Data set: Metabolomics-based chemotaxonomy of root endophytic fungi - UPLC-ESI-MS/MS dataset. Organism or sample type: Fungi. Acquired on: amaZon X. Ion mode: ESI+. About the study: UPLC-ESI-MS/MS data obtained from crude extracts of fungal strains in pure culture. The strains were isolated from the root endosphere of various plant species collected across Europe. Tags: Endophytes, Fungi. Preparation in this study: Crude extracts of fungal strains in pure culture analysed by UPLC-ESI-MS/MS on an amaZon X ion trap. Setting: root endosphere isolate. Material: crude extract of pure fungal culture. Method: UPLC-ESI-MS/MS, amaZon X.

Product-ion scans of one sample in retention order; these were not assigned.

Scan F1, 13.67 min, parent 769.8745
#质荷比;相对强度
233.061;76.0
291.099;48.6
348.814;84.0
379.417;50.8
389.299;67.6
411.276;51.1
424.448;57.3
425.168;65.9
487.414;49.9
489.413;97.9
494.528;50.1
515.409;74.0
523.370;48.5
535.248;58.5
558.438;54.5
592.284;51.3
599.457;65.5
614.209;90.8
621.325;76.4
656.407;100.0
659.366;76.6
680.376;63.0

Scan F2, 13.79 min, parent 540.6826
#质荷比;相对强度
256.286;87.6
257.287;14.8
283.267;26.4
284.288;30.0
311.328;100.0
312.245;23.8
314.303;5.3
327.211;90.6
328.222;13.4
329.021;9.1
367.126;6.7
371.162;5.5
494.396;6.5
495.424;7.8
497.385;5.4
505.373;5.3
521.531;6.6
522.312;14.3
523.345;81.1
524.121;13.4
524.328;18.2
525.356;6.5

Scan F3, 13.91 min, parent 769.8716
#质荷比;相对强度
233.035;100.0
239.965;37.3
291.137;67.6
333.151;49.3
387.244;65.7
402.216;48.6
446.937;61.7
467.363;45.5
483.203;42.7
494.363;59.1
524.710;42.2
535.302;38.7
614.333;69.4
645.559;44.2
647.477;39.9
674.337;37.2
675.117;45.8
687.215;49.9
704.302;56.3
706.052;52.2
737.440;64.3
743.985;41.0

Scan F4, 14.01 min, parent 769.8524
#质荷比;相对强度
233.156;100.0
291.135;50.5
328.803;36.3
407.223;38.6
411.184;44.6
430.664;41.0
455.292;44.4
467.146;37.8
489.282;41.4
494.316;35.8
510.921;42.6
542.242;41.0
553.524;42.5
589.056;36.9
599.336;52.1
646.463;37.5
672.255;38.8
704.367;47.3
714.516;50.5
732.296;56.8
751.242;54.2
751.783;43.8

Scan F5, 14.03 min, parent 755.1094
#质荷比;相对强度
233.085;97.8
291.076;84.6
292.228;62.1
367.227;43.1
409.281;51.8
453.266;58.8
495.568;42.6
540.309;41.2
548.235;43.3
561.261;43.1
679.455;63.0
686.148;50.9
711.269;100.0
712.221;86.5
718.235;51.3
725.450;52.2
730.352;81.1
732.561;45.7
733.085;41.8
735.282;62.7
737.505;67.3
744.502;43.4

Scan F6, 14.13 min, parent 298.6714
#质荷比;相对强度
121.079;15.1
123.021;15.8
133.046;34.3
163.022;40.8
175.053;82.1
187.083;69.3
195.173;6.5
198.178;54.4
206.958;8.9
241.303;70.8
252.022;89.9
252.747;65.1
255.061;9.9
268.210;39.8
269.147;29.3
279.146;94.7
280.157;100.0
281.058;24.4
281.214;13.0
284.834;54.4

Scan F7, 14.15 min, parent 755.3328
#质荷比;相对强度
233.127;100.0
255.209;43.8
291.080;61.7
298.774;36.5
356.041;43.8
416.067;46.4
447.267;54.0
465.088;41.6
466.213;47.6
469.222;36.3
482.304;62.0
541.302;39.7
660.370;45.3
674.417;39.1
702.041;56.4
712.263;64.1
716.266;37.7
732.322;38.5
743.295;40.4

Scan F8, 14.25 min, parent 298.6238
#质荷比;相对强度
107.114;13.6
131.022;27.9
132.980;15.9
135.014;50.4
177.022;49.8
185.022;31.2
188.209;31.6
190.959;57.3
199.051;18.2
213.178;19.8
222.959;83.0
236.895;13.9
240.241;48.8
253.260;100.0
254.146;37.3
268.272;34.9
270.240;27.2
279.114;10.4
280.725;28.9
281.274;48.3
282.334;22.4
293.025;11.0

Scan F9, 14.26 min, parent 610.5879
#质荷比;相对强度
268.963;11.2
269.985;3.2
284.952;6.6
355.018;100.0
356.046;29.2
356.997;11.2

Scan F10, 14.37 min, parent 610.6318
#质荷比;相对强度
268.932;12.4
284.977;7.6
285.946;3.3
355.021;100.0
355.986;27.3
356.990;10.3

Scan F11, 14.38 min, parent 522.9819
#质荷比;相对强度
245.866;3.2
254.241;3.4
268.278;4.7
270.321;100.0
283.079;5.8
296.370;4.5
299.311;19.9
300.306;6.2
301.147;6.5
311.156;5.6
312.084;3.3
343.085;3.8
407.334;8.1
458.994;3.9
463.346;3.8
466.522;3.3
504.309;3.4
505.263;9.8
506.966;4.7
507.149;4.5
507.393;8.3

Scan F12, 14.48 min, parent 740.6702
#质荷比;相对强度
233.183;97.3
291.105;93.0
367.274;62.2
445.135;64.4
465.102;70.9
474.150;67.4
483.300;62.2
505.309;85.9
534.174;80.4
540.318;78.7
556.461;60.6
563.354;79.8
599.242;52.7
621.326;55.7
648.149;61.5
664.340;61.6
674.323;83.6
715.229;64.4
716.553;55.3
730.366;58.0
732.433;100.0
738.450;54.6

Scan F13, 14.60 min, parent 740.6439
#质荷比;相对强度
233.257;78.0
291.097;41.6
311.164;51.0
368.264;43.5
425.266;50.0
447.227;84.1
465.712;44.3
474.425;43.1
483.257;48.2
522.253;55.4
541.278;53.2
558.303;46.3
635.668;75.3
664.828;100.0
674.361;52.1
679.383;51.5
692.648;41.6
693.440;43.3
696.017;57.8
714.471;49.0
715.177;54.4
737.461;56.4

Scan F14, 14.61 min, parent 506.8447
#质荷比;相对强度
239.208;3.4
268.300;100.0
269.286;16.6
270.267;3.6
295.164;5.1
491.300;10.4

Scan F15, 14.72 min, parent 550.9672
#质荷比;相对强度
296.319;3.7
298.331;100.0
299.336;18.2
535.370;31.6

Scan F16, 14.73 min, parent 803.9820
#质荷比;相对强度
233.079;96.2
407.215;66.3
455.325;57.3
464.896;55.0
570.116;67.1
585.335;63.7
614.395;59.0
616.236;67.0
628.170;62.1
656.397;71.2
688.386;74.1
690.363;100.0
693.428;55.4
710.992;64.6
730.480;71.1
748.263;54.3
748.491;65.3
752.100;72.2
759.398;67.7
788.586;77.9
790.472;76.2
791.381;75.0

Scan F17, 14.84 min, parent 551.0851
#质荷比;相对强度
283.274;6.7
296.333;5.8
298.369;81.7
299.323;16.7
300.309;3.1
318.147;3.0
341.259;5.6
405.313;5.2
489.398;3.6
531.484;3.1
532.438;5.1
533.199;5.1
534.675;4.6
535.363;100.0

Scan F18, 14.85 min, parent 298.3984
#质荷比;相对强度
111.050;47.7
124.085;30.9
153.157;29.6
157.834;16.8
171.178;14.1
172.084;35.7
175.928;39.5
177.116;100.0
182.146;16.7
191.053;12.7
199.021;17.5
220.022;23.8
238.929;26.0
251.024;31.3
252.084;13.2
252.800;29.2
253.134;51.3
256.303;24.4
268.300;26.1
278.084;20.7
279.124;61.0
281.035;64.5

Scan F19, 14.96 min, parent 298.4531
#质荷比;相对强度
115.082;11.7
116.115;30.2
133.018;9.5
139.022;32.2
163.897;30.3
170.143;8.7
186.955;8.6
228.896;15.3
233.084;31.1
241.115;57.6
242.148;13.6
245.207;83.8
252.299;9.9
252.765;71.5
256.084;35.6
261.159;63.4
262.928;37.2
270.834;36.4
279.321;77.2
280.010;61.4
281.077;100.0
281.354;7.1

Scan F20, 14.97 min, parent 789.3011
#质荷比;相对强度
233.126;100.0
290.827;34.7
357.954;35.0
378.054;27.2
416.055;28.7
438.354;27.5
477.263;30.5
502.685;64.6
563.269;40.1
582.397;26.4
588.269;50.1
636.741;26.3
656.361;71.9
660.449;36.1
674.400;39.2
704.414;25.5
708.368;27.9
762.450;56.3

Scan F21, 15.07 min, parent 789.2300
#质荷比;相对强度
233.145;70.1
311.226;34.2
407.339;56.9
425.292;52.6
442.357;35.3
498.356;46.8
588.269;31.3
614.366;32.3
646.322;50.0
650.319;40.2
672.426;33.3
702.494;32.8
705.252;52.1
718.210;43.5
730.355;75.0
732.487;100.0
762.539;67.7
766.414;38.4
772.631;51.8

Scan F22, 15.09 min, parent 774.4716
#质荷比;相对强度
233.172;100.0
244.021;42.1
349.186;55.6
367.175;49.9
416.340;45.2
425.249;48.2
444.656;57.9
461.297;54.6
464.306;55.4
483.218;51.0
504.742;42.7
542.335;41.8
544.407;41.5
570.390;41.8
585.226;58.4
599.318;48.5
620.241;42.5
657.290;64.3
718.328;71.4
730.201;45.9
732.341;50.0
733.495;98.0

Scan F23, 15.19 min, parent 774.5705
#质荷比;相对强度
233.094;100.0
291.066;80.6
412.269;42.3
416.272;47.1
453.294;50.3
558.375;87.3
562.366;48.4
563.262;56.7
578.585;40.4
599.158;68.3
607.711;48.9
614.306;49.6
647.747;52.8
654.407;40.2
659.273;41.5
660.356;46.6
679.477;58.9
715.451;40.1
718.453;69.7
719.398;39.3
732.476;74.2
751.965;50.0

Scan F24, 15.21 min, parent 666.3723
#质荷比;相对强度
233.175;6.2
311.269;5.0
411.491;4.2
443.238;6.9
465.265;4.6
495.232;8.3
496.279;10.1
551.280;14.3
552.266;44.1
553.263;10.4
576.235;4.2
581.258;5.1
586.080;5.1
607.327;25.8
608.347;100.0
609.397;30.5
610.234;6.2
621.305;4.4
635.330;4.1
647.267;5.6
648.391;4.0
648.654;4.6

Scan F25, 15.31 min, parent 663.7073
#质荷比;相对强度
495.314;23.7
496.243;14.5
497.249;4.4
551.264;79.3
551.548;3.3
552.280;36.0
553.286;6.8
607.331;100.0
608.301;29.5

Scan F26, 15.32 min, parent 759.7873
#质荷比;相对强度
233.103;98.6
296.736;43.7
349.269;53.2
452.731;75.5
474.447;68.3
482.208;97.5
483.230;83.0
501.366;38.9
519.243;48.6
599.281;61.9
607.687;45.1
635.680;37.1
636.179;45.2
674.391;100.0
679.342;43.0
694.616;46.6
715.297;63.1
730.379;76.1
732.450;98.9
737.454;60.9
741.394;65.1

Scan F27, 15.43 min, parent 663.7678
#质荷比;相对强度
495.269;23.9
496.193;12.4
496.398;4.4
497.318;3.6
551.299;78.7
552.240;32.3
553.246;5.2
607.314;100.0
607.554;5.7
608.294;37.9
609.362;5.0

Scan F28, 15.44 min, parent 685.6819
#质荷比;相对强度
221.178;31.2
233.147;24.2
251.147;27.4
355.183;23.1
405.203;42.6
428.841;50.9
429.129;32.8
430.116;28.5
431.066;24.7
447.303;64.1
459.741;86.0
515.312;100.0
545.241;26.7
579.311;33.1
640.274;34.7
649.342;30.5
653.394;28.0
654.397;21.3
667.341;40.3
674.210;35.2
676.492;36.7
679.460;40.0

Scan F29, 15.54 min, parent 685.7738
#质荷比;相对强度
331.221;19.1
356.120;16.8
358.951;17.7
381.874;17.1
405.117;14.5
425.330;18.3
426.369;14.9
429.045;100.0
430.098;38.3
430.992;16.2
505.273;16.2
513.241;15.4
515.302;45.2
533.217;18.3
549.807;14.5
576.366;19.8
615.440;22.5
638.990;15.8
654.406;22.1
668.344;40.2
669.298;18.7
675.216;14.4

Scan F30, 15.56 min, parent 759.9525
#质荷比;相对强度
233.134;100.0
291.199;76.7
328.767;39.1
425.209;44.6
473.909;55.3
484.264;45.0
503.970;49.9
512.618;35.5
519.329;50.6
541.132;85.8
542.348;62.6
598.266;54.0
616.393;60.9
627.841;63.2
638.983;37.3
656.384;46.0
657.297;72.6
673.218;41.3
674.452;63.3
679.483;46.8
715.511;37.2
732.470;59.9

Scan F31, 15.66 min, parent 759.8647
#质荷比;相对强度
233.150;100.0
261.988;30.5
291.124;77.3
349.181;57.6
387.165;33.7
425.111;42.8
448.720;34.7
452.745;34.9
465.289;33.2
484.274;30.8
511.323;50.3
563.355;46.5
606.100;34.5
616.364;39.1
627.290;38.5
657.214;55.3
674.358;69.6
722.369;46.0
724.647;35.9
732.213;44.2
732.390;33.7
732.592;39.9

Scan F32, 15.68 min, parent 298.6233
#质荷比;相对强度
130.114;68.9
133.086;20.2
147.034;63.1
155.053;37.3
165.084;24.8
184.200;62.2
186.937;47.8
202.053;46.2
218.991;37.9
227.022;77.8
235.022;20.3
236.053;35.7
239.116;100.0
240.240;30.0
253.041;57.2
263.025;33.8
263.213;46.1
266.273;23.9
271.116;25.5
279.125;51.6
281.147;41.2
296.260;69.6

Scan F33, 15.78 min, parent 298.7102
#质荷比;相对强度
133.147;71.0
140.021;21.9
145.084;49.1
151.114;12.1
161.209;9.1
163.147;35.2
184.237;43.9
219.178;25.7
221.203;12.4
235.240;8.4
252.147;41.9
252.897;24.4
255.178;27.0
268.303;28.3
270.303;27.9
271.239;16.3
279.054;37.8
279.320;8.6
280.022;100.0
281.085;80.0
282.299;8.0
296.335;53.2

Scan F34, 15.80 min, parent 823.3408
#质荷比;相对强度
233.220;53.6
251.115;32.3
291.074;35.2
407.232;34.9
482.759;44.2
499.270;51.0
574.398;32.1
577.349;39.9
585.382;61.6
598.312;69.5
690.393;44.8
730.546;82.9
748.428;100.0
759.027;37.8
772.420;63.4
787.807;34.0
790.428;36.6
793.834;44.7
806.515;51.7

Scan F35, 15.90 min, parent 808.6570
#质荷比;相对强度
233.141;100.0
290.994;47.1
291.159;72.4
309.145;37.1
349.151;45.7
465.142;51.0
488.901;39.4
523.324;50.4
541.373;38.4
563.897;38.0
583.366;64.0
628.435;56.8
674.497;47.5
677.022;59.2
681.861;44.0
704.352;61.6
714.267;43.8
762.432;39.8
767.464;48.1
774.062;36.5
790.325;44.4

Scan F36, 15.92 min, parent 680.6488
#质荷比;相对强度
233.139;90.5
281.219;33.9
291.115;41.3
309.151;38.2
410.268;44.2
415.991;37.2
462.709;38.3
469.824;44.9
477.216;48.4
528.147;59.6
529.171;49.1
546.335;35.0
547.866;39.4
576.342;54.5
617.386;36.4
646.369;48.0
652.300;39.1
661.297;68.0
662.449;35.6
663.485;100.0
664.191;58.8

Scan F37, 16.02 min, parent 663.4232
#质荷比;相对强度
495.255;31.1
496.252;15.0
543.302;4.2
551.278;95.8
552.271;31.2
607.316;100.0
607.589;5.3
608.326;29.6

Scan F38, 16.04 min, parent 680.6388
#质荷比;相对强度
233.092;56.4
301.959;47.8
309.209;50.9
461.355;48.5
465.272;49.7
487.255;73.3
511.428;61.8
528.275;71.3
549.352;86.1
600.876;48.8
608.861;100.0
617.367;42.5
621.299;45.0
624.772;67.7
633.409;43.5
634.378;98.4
645.346;58.5
647.009;50.7
660.283;57.1
662.467;44.2
663.257;72.4
670.694;51.7

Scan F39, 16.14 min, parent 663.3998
#质荷比;相对强度
489.395;4.2
495.235;28.8
496.270;16.1
543.335;4.8
551.317;92.5
552.261;32.4
607.321;100.0
608.313;33.3
647.228;3.8
651.019;5.1

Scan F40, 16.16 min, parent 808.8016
#质荷比;相对强度
233.275;91.2
367.264;100.0
406.869;88.6
437.089;85.7
447.187;82.8
455.312;82.4
542.105;79.0
548.395;90.5
562.897;78.8
589.711;72.0
599.293;87.7
614.305;77.6
622.386;75.8
646.370;67.6
672.393;98.7
714.506;92.9
730.988;68.0
732.243;71.6
735.463;68.4
737.398;67.5
774.378;64.6
790.383;88.0

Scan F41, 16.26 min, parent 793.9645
#质荷比;相对强度
233.125;66.1
279.709;65.6
353.240;76.6
367.257;74.8
446.304;63.3
465.093;66.3
483.266;73.0
514.335;63.7
570.334;76.8
581.210;75.9
599.413;65.2
600.221;71.0
607.346;96.3
660.373;72.9
672.348;68.2
714.418;77.8
730.395;70.5
733.655;64.5
758.211;75.0
773.273;72.3
776.538;100.0
777.303;63.6

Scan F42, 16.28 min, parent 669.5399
#质荷比;相对强度
233.066;93.6
283.231;100.0
306.867;40.8
344.277;57.8
347.091;41.5
355.239;46.7
367.392;46.1
446.022;42.9
492.334;47.5
505.317;65.7
509.304;59.9
517.335;46.7
535.258;47.3
537.772;43.6
540.300;48.0
556.295;66.1
599.320;40.4
622.304;82.0
647.741;38.5
649.551;45.7

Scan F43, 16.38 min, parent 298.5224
#质荷比;相对强度
133.077;54.1
164.083;21.9
175.022;42.9
233.209;60.0
239.207;57.1
242.084;28.4
243.173;10.2
245.147;100.0
256.270;15.7
263.084;16.5
279.084;38.1
280.235;7.0
281.088;79.8
281.263;65.5

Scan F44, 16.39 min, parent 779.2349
#质荷比;相对强度
233.073;96.4
261.993;46.8
291.074;59.7
335.961;46.0
357.694;61.5
424.268;46.5
425.211;100.0
447.245;61.3
482.164;52.3
490.263;52.1
503.146;59.4
541.193;84.6
599.344;52.8
615.958;47.7
616.357;44.8
621.464;49.7
651.054;48.2
675.395;57.8
676.556;43.4
685.037;46.8
730.440;63.4
732.436;88.1

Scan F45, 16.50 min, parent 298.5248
#质荷比;相对强度
101.115;9.1
133.053;39.8
152.146;20.9
175.052;24.4
184.079;3.1
186.116;24.1
195.926;5.9
201.210;23.9
219.114;6.3
221.022;16.3
239.053;26.3
242.127;37.8
245.177;14.5
252.803;20.3
256.208;4.4
262.760;31.6
263.000;19.9
268.272;35.9
270.053;19.7
279.059;100.0
281.078;52.3

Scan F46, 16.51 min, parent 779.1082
#质荷比;相对强度
233.124;40.1
291.112;48.7
407.235;48.1
425.284;41.8
453.670;38.1
465.096;46.1
483.199;42.9
503.322;61.0
616.354;43.2
635.784;37.9
656.350;40.0
657.318;41.9
664.257;36.6
672.321;49.1
674.268;42.6
674.532;37.3
677.293;56.2
688.276;45.3
714.460;43.8
715.257;38.7
732.461;100.0
737.480;50.9

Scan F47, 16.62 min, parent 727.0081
#质荷比;相对强度
291.067;11.7
308.162;9.7
373.360;14.0
395.202;8.6
445.428;9.4
495.522;9.9
545.298;11.1
547.055;9.7
548.274;8.8
549.304;8.9
558.241;8.5
577.739;13.2
616.350;9.0
658.866;10.4
680.832;13.1
681.382;100.0
682.247;16.3
682.465;23.9
695.315;8.2
696.432;9.7
708.428;14.3
712.084;10.9

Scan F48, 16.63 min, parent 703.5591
#质荷比;相对强度
278.254;12.2
322.663;12.9
358.086;23.6
420.335;12.0
439.210;12.9
439.710;15.8
453.468;14.6
460.334;12.5
502.491;12.7
503.234;44.3
504.226;15.0
563.319;18.3
585.398;19.0
599.315;13.1
600.923;11.9
639.584;11.4
656.355;12.8
657.213;18.3
676.084;12.4
684.341;12.0
685.375;20.1
701.436;100.0

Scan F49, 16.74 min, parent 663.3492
#质荷比;相对强度
372.461;3.3
489.342;6.0
495.274;33.8
496.180;14.7
496.358;3.8
543.317;10.1
551.284;93.3
551.769;4.5
552.266;26.1
607.280;100.0
607.531;16.3
607.909;5.4
608.253;32.7
608.408;3.1
647.315;4.5
651.355;3.5

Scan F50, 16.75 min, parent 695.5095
#质荷比;相对强度
233.131;100.0
299.358;51.1
325.085;42.4
367.232;57.5
407.990;43.3
468.397;60.4
470.307;42.5
490.870;42.7
528.584;58.6
535.115;44.8
543.271;43.2
581.900;54.0
607.378;84.5
615.289;48.7
619.407;48.9
648.769;50.0
657.410;44.7
659.413;74.7
660.521;64.4
673.350;52.1
676.440;52.1
682.053;48.7

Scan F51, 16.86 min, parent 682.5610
#质荷比;相对强度
233.073;100.0
290.705;48.6
405.196;31.2
447.238;36.6
457.320;37.1
458.224;33.5
465.244;33.7
473.413;44.4
482.307;61.5
502.584;32.1
519.304;43.5
561.351;31.8
581.385;31.0
598.084;40.0
621.389;52.0
657.160;32.5
665.362;51.1
669.573;67.2
669.938;39.6
670.426;63.0
672.378;39.9
679.435;35.6

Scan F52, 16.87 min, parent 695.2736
#质荷比;相对强度
233.065;100.0
320.022;32.9
396.119;54.8
410.825;37.0
431.336;34.3
454.288;41.1
482.273;32.1
488.400;40.3
540.334;36.4
541.352;31.2
560.741;34.4
571.244;31.3
572.812;30.9
594.827;34.0
604.312;34.7
623.762;84.2
631.872;36.7
639.292;40.6
645.849;33.8
658.187;30.5
658.867;47.2
676.412;31.4

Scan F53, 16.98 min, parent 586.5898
#质荷比;相对强度
474.318;61.2
475.295;29.7
476.305;5.0
530.328;100.0
531.351;25.3

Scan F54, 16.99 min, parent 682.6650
#质荷比;相对强度
233.077;100.0
291.154;46.2
292.083;40.0
349.122;27.7
357.277;30.3
429.044;43.9
483.327;62.5
505.188;42.3
584.682;27.8
586.321;32.2
599.290;32.6
616.371;28.2
621.292;66.0
656.440;69.4
657.297;31.9
658.730;32.6
664.347;36.4
665.414;43.1
670.102;67.6
672.742;34.6
680.486;29.3

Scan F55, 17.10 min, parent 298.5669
#质荷比;相对强度
121.032;31.6
133.146;12.6
148.990;31.0
162.084;32.4
163.114;11.3
177.178;66.5
195.051;29.6
210.053;21.6
215.116;30.0
228.866;50.0
237.177;36.0
239.240;60.1
252.178;21.3
252.865;89.4
253.167;12.3
255.083;11.7
256.127;57.2
261.022;15.2
268.273;52.8
278.053;32.0
279.130;100.0
280.990;37.7

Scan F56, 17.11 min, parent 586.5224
#质荷比;相对强度
281.230;12.3
282.187;4.3
283.283;13.7
284.991;3.2
371.192;5.7
372.236;11.6
373.170;3.0
474.299;74.3
475.327;27.7
476.277;5.2
513.289;3.4
530.334;100.0
531.327;23.1
532.264;3.8
558.365;4.7
567.451;4.0
568.037;5.7
568.256;4.0
568.471;4.4
569.388;9.9
570.179;3.6

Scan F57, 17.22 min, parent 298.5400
#质荷比;相对强度
100.095;26.4
111.108;28.8
114.990;13.0
133.115;12.0
147.011;32.4
162.959;21.3
175.055;32.8
201.053;30.5
209.241;13.1
234.991;8.6
238.143;18.8
245.147;12.7
250.741;18.2
253.133;53.6
254.115;29.3
254.315;10.2
255.209;13.8
261.115;20.3
263.991;64.1
279.288;100.0
279.966;38.9
281.094;60.9

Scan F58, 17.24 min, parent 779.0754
#质荷比;相对强度
233.203;100.0
290.286;59.7
291.138;85.4
309.177;59.0
424.309;66.4
425.239;63.7
445.266;63.8
447.213;57.6
498.299;72.6
503.824;61.1
540.503;58.2
615.294;88.8
616.463;67.3
654.808;88.8
674.363;71.8
675.375;60.0
715.233;74.1
730.529;61.9
732.365;68.5
733.470;63.3
734.467;78.9
752.443;56.8

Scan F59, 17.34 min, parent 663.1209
#质荷比;相对强度
233.072;3.8
495.249;39.3
496.286;26.1
551.273;96.7
551.583;5.8
551.858;3.6
552.261;37.9
552.416;3.9
607.325;100.0
608.277;21.4

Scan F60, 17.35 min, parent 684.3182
#质荷比;相对强度
233.057;4.7
269.030;4.5
284.998;3.4
291.183;4.1
355.011;11.8
356.032;4.5
358.916;9.2
359.738;3.6
361.048;3.3
362.297;3.0
375.383;4.1
394.729;3.2
429.040;100.0
430.055;30.2
431.038;6.7
444.843;5.5
649.349;3.5
650.356;4.1
669.470;3.3

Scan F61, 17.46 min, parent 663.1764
#质荷比;相对强度
233.079;3.0
407.268;3.5
495.243;34.1
496.218;17.5
496.416;4.0
543.443;3.2
551.301;87.5
551.805;3.9
552.325;36.7
607.333;100.0
608.298;24.1
652.330;4.1
652.958;3.5

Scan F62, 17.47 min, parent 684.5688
#质荷比;相对强度
268.945;5.7
270.940;3.3
285.035;4.8
324.994;3.4
342.836;3.3
355.003;22.9
356.047;8.9
356.930;3.4
358.973;9.5
360.987;4.5
374.724;5.4
393.675;3.2
429.018;100.0
430.028;29.9
430.993;9.2

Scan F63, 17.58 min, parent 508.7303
#质荷比;相对强度
254.743;3.5
256.284;100.0
257.288;23.5
270.263;9.2
283.221;3.6
298.257;7.8
340.353;27.4
354.381;11.3
355.326;3.8
368.384;8.9
377.230;3.1
473.244;3.3
491.355;12.6
492.959;5.7
493.340;22.4
